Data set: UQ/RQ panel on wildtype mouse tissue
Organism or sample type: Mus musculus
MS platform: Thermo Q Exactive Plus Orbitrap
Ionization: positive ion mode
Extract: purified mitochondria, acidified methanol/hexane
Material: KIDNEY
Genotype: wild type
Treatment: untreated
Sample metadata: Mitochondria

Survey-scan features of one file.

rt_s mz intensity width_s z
679 802.548 5.3e4 4 -
679 862.533 4.1e4 2 -
679 858.493 1.1e5 1 -
679 884.507 1.1e5 7 -
679 879.586 6.0e4 9 -
679 927.527 4.5e4 4 -
679 793.839 4.3e4 2 -
679 927.741 5.9e4 1 -
679 860.520 1.1e5 20 -
679 863.571 6.8e4 10 -
679 881.592 5.6e4 3 -
679 844.535 5.4e4 7 -
679 789.664 4.4e4 5 -
680 966.487 4.7e4 4 -
680 886.543 7.2e4 3 -
680 890.581 5.6e4 1 -
680 949.520 6.6e4 5 -
680 881.578 6.4e4 1 -
680 895.513 5.0e4 1 -
680 871.560 4.9e4 6 -
680 861.547 8.2e4 11 -
680 890.608 7.3e4 1 -
681 852.571 5.9e4 2 -
681 803.547 4.5e4 4 -
681 896.520 4.3e4 3 -
681 600.506 5.6e4 1 -
682 799.672 6.0e4 11 -
682 874.488 4.7e4 1 -
682 844.533 4.2e4 3 -
682 927.534 4.1e4 3 -
682 856.569 6.3e4 5 -
682 822.600 5.0e4 4 -
682 908.538 1.0e5 4 -
682 852.556 6.5e4 2 -
682 926.539 5.8e4 6 -
682 705.583 3.9e4 1 -
683 738.532 4.2e4 2 -
683 881.588 6.7e4 3 -
683 890.582 6.6e4 6 -
683 770.586 1.3e5 12 -
683 884.503 1.2e5 2 -
683 890.609 6.7e4 3 -
683 868.496 3.9e4 1 -
683 858.510 1.1e5 1 -
683 802.558 4.1e4 2 -
683 914.579 3.9e4 4 -
683 918.530 5.0e4 6 -
683 853.552 4.7e4 2 -
683 968.489 4.1e4 2 -
683 957.524 4.0e4 10 -
683 848.476 4.7e4 14 -
683 844.534 4.3e4 1 -
684 826.553 5.1e4 3 -
684 927.533 4.6e4 5 -
684 738.522 5.4e4 2 -
684 944.499 5.4e4 6 -
684 862.530 5.2e4 3 -
684 935.539 4.8e4 12 -
684 895.520 5.2e4 4 -
685 957.519 6.0e4 3 -
685 771.591 4.4e4 5 -
685 931.591 4.3e4 1 -
685 802.543 4.1e4 2 -
685 935.537 5.0e4 5 -
685 820.028 4.2e4 1 -
685 858.511 1.1e5 3 -
685 706.536 4.4e4 1 1
685 926.539 5.3e4 1 -
685 927.760 6.5e4 5 -
686 873.711 5.2e4 6 -
686 852.557 7.0e4 1 -
686 914.587 4.3e4 1 -
686 844.529 4.1e4 2 -
686 879.586 5.0e4 2 -
686 935.546 5.5e4 1 -
686 944.491 5.3e4 3 1
686 858.491 9.9e4 3 -
686 896.521 4.4e4 3 -
687 881.573 8.2e4 4 -
687 855.569 6.3e4 13 -
687 798.538 5.8e4 2 -
687 926.542 5.5e4 2 -
687 847.478 4.8e4 1 -
687 844.529 4.2e4 1 -
687 890.582 5.4e4 1 -
687 852.567 7.3e4 3 -
687 871.558 4.8e4 7 1
687 847.488 4.2e4 1 -
687 861.543 8.1e4 6 -
687 918.527 4.3e4 2 -
688 882.480 1.6e5 25 -
688 851.493 4.2e4 1 -
688 846.482 7.5e4 6 -
688 863.554 6.1e4 2 -
688 820.033 5.5e4 2 -
688 882.503 1.4e5 1 -
689 851.474 6.0e4 1 -
689 931.578 5.0e4 1 -
689 773.524 5.3e4 1 -
689 853.554 4.6e4 5 -
689 798.550 4.6e4 1 -
689 879.579 4.8e4 1 -
